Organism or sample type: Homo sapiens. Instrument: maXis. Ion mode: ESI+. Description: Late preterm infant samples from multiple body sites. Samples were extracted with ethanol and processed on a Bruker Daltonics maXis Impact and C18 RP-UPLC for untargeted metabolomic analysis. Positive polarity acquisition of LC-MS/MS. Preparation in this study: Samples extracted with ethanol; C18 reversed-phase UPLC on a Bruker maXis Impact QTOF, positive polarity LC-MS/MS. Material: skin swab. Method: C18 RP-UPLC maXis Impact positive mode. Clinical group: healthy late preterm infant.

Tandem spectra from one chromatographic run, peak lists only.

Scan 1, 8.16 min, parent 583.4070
mz	intensity
117.0950	2
133.0891	3
221.1453	2
227.1322	4
267.1622	3
285.2910	1
337.1147	3
483.3774	5
484.3792	3
580.3798	2
580.8884	2
581.3070	2
581.3904	5
583.4055	100

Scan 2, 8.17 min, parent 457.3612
mz	intensity
121.1051	1
133.1052	1
135.1217	2
137.1365	1
147.1190	1
149.0645	2
149.1358	1
175.1490	1
215.1485	1
231.1841	1
419.3395	1
421.3558	9
422.3655	2
423.3302	2
437.3516	7
438.3553	2
439.3601	3
441.3383	1
455.3595	19
457.3606	100

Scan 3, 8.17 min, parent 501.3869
mz	intensity
442.2195	2
498.2873	3
499.2934	1
499.3703	4
501.3865	100

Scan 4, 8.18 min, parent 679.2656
mz	intensity
337.1125	46
338.1123	10
365.1434	100
366.1475	24
677.4353	3
677.4925	7

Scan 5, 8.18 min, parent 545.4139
mz	intensity
337.1095	7
525.3610	1
542.4242	1
543.3861	3
545.4141	100

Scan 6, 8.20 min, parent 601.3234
mz	intensity
159.0209	1
177.0341	3
179.0721	13
180.0774	1
215.0505	1
241.0296	2
259.0400	13
260.0386	1
315.1042	34
316.1083	5
365.1438	2
369.1159	1
427.1971	1
443.1911	4
445.2015	2
471.1866	10
472.1880	2
489.1951	2
499.2536	11
500.2563	4
501.2689	4
502.2733	1
527.2498	16
528.2526	4
545.2601	16
546.2617	3
599.4279	3
601.3244	100

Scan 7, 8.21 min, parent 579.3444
mz	intensity
152.9980	6
162.9828	8
180.9931	44
199.0040	8
216.9933	9
219.0101	6
235.0052	33
237.0589	8
244.9895	18
263.0004	100
264.0047	8
281.0112	5
291.0695	4
293.1200	5
319.0637	15
337.0764	4
375.1297	5
393.1395	6
449.2010	6

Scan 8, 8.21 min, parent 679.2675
mz	intensity
337.1121	37
338.1139	11
365.1438	100
366.1481	21
677.4993	4

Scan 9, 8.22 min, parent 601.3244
mz	intensity
159.0215	1
177.0327	3
179.0717	15
215.0470	1
259.0394	16
260.0436	1
315.1033	41
316.1076	5
369.1140	2
371.1296	1
415.1239	1
427.1957	2
443.1904	4
445.2072	2
471.1859	11
472.1884	2
489.1969	1
499.2525	11
500.2573	3
501.2696	4
527.2501	17
528.2556	4
545.2610	18
546.2656	4
601.3242	100

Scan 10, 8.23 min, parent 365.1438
mz	intensity
243.1042	5
365.1440	100

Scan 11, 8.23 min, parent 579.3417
mz	intensity
152.9990	7
162.9823	7
180.9935	51
191.0152	3
199.0043	8
216.9941	8
219.0092	8
235.0053	33
237.0569	10
244.9887	20
263.0007	100
264.0039	10
275.0751	3
281.0094	4
291.0692	4
319.0639	13
375.1277	7
393.1397	6
449.2042	6

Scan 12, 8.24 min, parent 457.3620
mz	intensity
127.0424	4
135.1216	1
153.0221	4
171.0340	1
199.0274	13
217.0410	3
421.3584	2
438.3672	1
455.2870	1
455.3622	3
457.3605	100

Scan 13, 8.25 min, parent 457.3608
mz	intensity
95.0889	3
107.0883	3
127.0416	5
149.0637	3
153.0222	3
159.1225	2
197.0110	2
199.0271	14
421.3519	2
436.3371	2
437.3289	2
455.3476	4
457.3612	100

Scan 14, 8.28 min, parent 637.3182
mz	intensity
147.1207	11
239.0511	5
295.1163	3
325.2049	7
337.0324	23
337.1138	5
338.0338	5
393.0960	39
394.0994	8
469.1287	5
525.1913	31
526.1916	9
581.2551	100
582.2607	34
583.2603	7
637.3197	43

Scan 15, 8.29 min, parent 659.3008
mz	intensity
656.4770	5
657.4688	55
659.3030	100

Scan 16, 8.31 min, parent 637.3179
mz	intensity
147.1221	4
239.0441	3
325.2053	9
337.0299	22
337.1086	11
338.0335	4
393.0925	39
394.0935	7
469.1357	4
525.1923	32
526.1967	7
581.1934	6
581.2561	100
582.2565	35
583.2642	6
634.4388	5
635.3674	5
635.4415	5
637.3170	38

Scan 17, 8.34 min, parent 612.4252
mz	intensity
117.0940	2
267.1396	2
269.1458	2
283.2702	4
284.2724	1
315.1015	3
317.1780	2
333.1206	2
417.2419	1
609.3548	2
609.4149	3
609.8466	1
609.9257	2
610.3458	2
612.4261	100

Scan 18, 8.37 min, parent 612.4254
mz	intensity
167.0766	1
180.9959	1
259.0432	2
269.1437	2
283.2630	2
315.1055	3
317.1791	2
318.1697	1
389.1755	1
389.2589	2
417.2318	1
561.2567	1
609.3524	3
609.4202	6
609.9228	1
610.4151	3
612.4246	100

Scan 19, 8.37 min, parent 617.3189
mz	intensity
179.0727	14
259.0390	8
269.1402	19
289.9450	5
291.9367	5
315.1035	32
331.0988	7
331.9601	11
333.1154	6
353.9654	5
389.1772	15
393.9789	11
413.9837	13
415.9824	10
455.9972	16
457.9920	5
476.0031	14
478.0000	23
487.1840	7
515.2499	6
540.0175	86
543.2450	7
558.0290	25
561.2551	12
613.9284	11
614.4384	14
615.4541	13
617.3177	100

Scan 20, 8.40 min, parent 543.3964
mz	intensity
121.1057	3
251.0601	4
337.1090	7
541.4144	13
543.3954	100

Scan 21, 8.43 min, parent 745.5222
mz	intensity
310.2969	1
337.1104	1
365.1445	1
669.3895	1
742.4540	1
742.5299	1
743.4954	2
745.5231	100

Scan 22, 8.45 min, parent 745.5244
mz	intensity
337.1143	3
365.1466	2
742.5242	2
743.4413	3
743.5188	5
745.5195	100

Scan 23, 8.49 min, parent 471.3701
mz	intensity
109.1034	6
307.1190	7
363.1841	7
469.3623	16
471.3761	100

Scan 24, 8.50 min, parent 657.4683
mz	intensity
337.1159	2
338.1128	2
345.1898	2
657.4666	100

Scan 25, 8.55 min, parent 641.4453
mz	intensity
117.0918	1
175.1348	1
305.1653	2
325.2057	9
337.1126	6
638.4073	1
638.9292	2
639.4120	3
641.4460	100

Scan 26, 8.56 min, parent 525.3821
mz	intensity
203.1817	5
447.3356	6
522.6071	6
523.3691	37
525.3848	100

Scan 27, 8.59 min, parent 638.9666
mz	intensity
117.0936	26
175.1323	17
305.1623	14
309.2821	26
310.2868	16
325.2055	100
326.2062	15
337.1114	71
338.1071	15
505.3413	16
621.4282	13
635.4855	15
637.4133	34

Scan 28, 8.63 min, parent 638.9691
mz	intensity
175.1340	23
233.1729	17
305.1690	21
325.2023	100
326.2038	25
337.1095	72
389.2544	17
447.3015	32
505.3540	16
621.4401	20
635.4641	25
636.4281	16
637.4503	43

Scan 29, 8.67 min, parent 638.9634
mz	intensity
305.1584	17
325.2035	100
337.1111	88
338.1172	24
353.1970	18
635.4022	16
635.4497	20
636.4396	21
637.4105	19

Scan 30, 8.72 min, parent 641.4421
mz	intensity
115.0792	8
305.1608	7
325.2028	30
326.1971	4
337.1096	24
590.8946	4
638.4130	4
638.4810	4
639.4199	7
639.4544	7
639.9030	3
641.4427	100

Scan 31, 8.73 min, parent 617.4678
mz	intensity
115.0775	4
117.0910	4
247.9365	3
248.9852	3
269.9342	3
289.9491	6
292.9266	4
317.1797	8
331.9597	7
333.9609	7
337.1091	5
351.9677	5
353.9661	5
373.9702	3
391.9818	6
393.9743	17
395.9679	3
413.9867	10
415.9793	18
455.9950	14
457.9922	6
476.0017	17
477.9991	38
478.9838	3
540.0145	100
558.0254	34
615.4440	8
617.4686	91

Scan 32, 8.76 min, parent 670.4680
mz	intensity
117.0919	1
325.2065	2
365.1402	2
667.4125	5
667.5129	4
668.4363	2
668.5336	2
670.4661	100

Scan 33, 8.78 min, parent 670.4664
mz	intensity
117.0927	2
175.1394	1
186.1305	1
325.2050	2
337.1138	1
365.1389	2
389.2604	1
447.2987	1
448.3097	1
505.3353	1
563.3881	1
667.4229	3
667.5219	3
667.9662	1
668.4125	2
668.4550	1
668.5192	1
668.9117	1
670.4682	100

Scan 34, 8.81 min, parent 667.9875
mz	intensity
117.0947	49
157.1018	33
175.1363	58
233.1817	60
325.2118	35
331.2112	38
365.1434	60
389.2530	89
447.3014	56
505.3407	55
563.3842	61
621.4345	45
622.4428	31
664.4844	74
665.4421	45
665.5062	100
666.4601	49

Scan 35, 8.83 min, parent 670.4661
mz	intensity
117.0945	1
175.1382	1
325.2010	2
365.1433	2
389.2584	1
407.2168	2
447.3001	1
505.3490	1
563.3859	1
617.3231	1
667.4141	3
667.5191	1
667.8991	1
668.4047	2
670.4661	100

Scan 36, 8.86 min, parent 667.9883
mz	intensity
117.0947	39
255.1698	41
325.2042	66
337.1086	53
365.1411	86
407.2158	32
459.3296	36
505.3357	43
621.4343	32
664.4876	56
665.4302	48
665.5054	100

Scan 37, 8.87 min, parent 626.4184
mz	intensity
477.9996	4
478.9976	4
541.0161	10
559.0267	4
622.0367	6
623.0432	100
624.0433	27
626.4205	10

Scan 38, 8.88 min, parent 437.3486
mz	intensity
123.1153	1
137.1359	2
173.1310	1
191.1808	1
281.1976	1
287.2461	2
367.2704	1
419.3409	5
420.3431	1
435.3196	1
437.3481	100

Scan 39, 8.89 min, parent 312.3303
mz	intensity
88.0757	5
105.0360	33
116.9729	10
135.0803	7
141.9853	6
149.0620	100
149.0941	6
273.2277	5
312.3311	52

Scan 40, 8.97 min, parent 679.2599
mz	intensity
175.1347	4
337.1082	43
338.1117	9
365.1408	100
366.1453	23
367.1471	3

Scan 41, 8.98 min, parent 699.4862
mz	intensity
117.0913	1
175.1345	1
337.1120	1
389.2374	1
447.2962	1
459.3282	1
505.3387	1
545.3351	1
563.3804	1
564.3918	1
679.4716	1
696.5092	1
697.4746	2
697.9659	1
699.4860	100

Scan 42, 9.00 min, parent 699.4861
mz	intensity
117.0938	1
175.1369	1
291.2172	1
337.1136	1
389.2572	2
401.2370	1
447.3033	1
459.3369	1
460.3388	1
505.3473	1
563.3905	1
679.4643	1
680.4739	1
696.4801	1
697.4816	1
699.4861	100

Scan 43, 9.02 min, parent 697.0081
mz	intensity
117.0927	66
175.1342	68
186.1339	31
313.2029	44
337.1101	72
349.1821	43
389.2522	100
390.2609	30
447.3002	65
505.3407	79
563.3820	87
621.4298	32
622.4218	28
679.4677	72
693.4670	71
694.4505	37
694.5045	31
695.4430	29
695.4919	45

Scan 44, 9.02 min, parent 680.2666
mz	intensity
99.0821	3
108.0866	6
115.0765	3
117.0932	7
157.1253	4
175.1359	4
337.1089	43
338.1124	8
365.1411	100
366.1429	18
367.1498	3

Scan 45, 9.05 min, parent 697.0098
mz	intensity
117.0941	17
157.1232	19
175.1348	22
186.1268	13
215.1481	18
233.1751	15
313.2043	15
337.1075	12
355.3098	14
384.3323	100
401.3578	45
447.2961	22
505.3416	34
563.3838	22
621.4270	18
665.6038	47
677.4470	11
679.4807	14
693.4873	31
694.4767	11
695.4531	12
695.4931	11

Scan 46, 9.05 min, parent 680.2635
mz	intensity
87.0462	4
99.0817	3
115.0786	4
117.0934	4
175.1362	4
337.1097	40
338.1118	11
365.1409	100
366.1442	22
367.1447	3
677.4565	3

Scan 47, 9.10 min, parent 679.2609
mz	intensity
115.0779	4
117.0930	4
337.1090	46
338.1140	11
365.1413	100
366.1446	24
381.3882	14
382.3918	4
645.6408	17
646.6406	4
677.4525	5

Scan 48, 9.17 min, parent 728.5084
mz	intensity
117.0930	2
157.1081	1
175.1355	1
313.2041	1
371.2451	1
389.2627	1
447.2932	1
448.3049	1
505.3397	1
563.3937	1
621.4227	1
724.9678	2
725.5059	11
725.8384	14
725.9769	1
726.1711	9
726.4983	4
726.8425	1
726.9001	1
726.9848	1
728.5064	100

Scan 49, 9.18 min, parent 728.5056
mz	intensity
117.0936	1
157.1048	1
175.1379	1
186.1327	1
331.2107	1
337.1076	1
389.2579	1
390.2508	1
447.3019	1
505.3369	1
563.3856	1
621.4262	1
679.4658	1
680.4763	1
724.9622	1
725.5011	8
725.8395	12
726.0801	1
726.1735	5
726.5092	2
726.8438	2
728.5067	100

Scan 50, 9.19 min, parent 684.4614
mz	intensity
87.0464	4
115.0762	4
223.0239	3
295.0125	5
337.1085	11
338.1144	7
339.1119	3
364.3579	5
365.1354	6
366.1455	12
367.1482	10
381.3853	18
382.4010	8
389.2644	3
645.6354	17
646.6446	14
661.4609	4
661.9651	4
662.4567	3
680.9456	4
681.4553	8
684.4595	100

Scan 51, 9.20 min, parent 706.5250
mz	intensity
59.0544	7
79.0674	4
87.0462	17
97.0676	4
99.0830	12
101.0977	4
108.0871	26
115.0769	15
117.0923	34
137.1085	11
157.1246	10
166.1287	6
175.1343	30
176.1366	3
177.1188	3
233.1765	14
234.1844	4
251.1875	4
291.2234	4
309.2327	3
349.2622	3
365.1406	100
366.1425	19
702.9582	6
703.5291	5
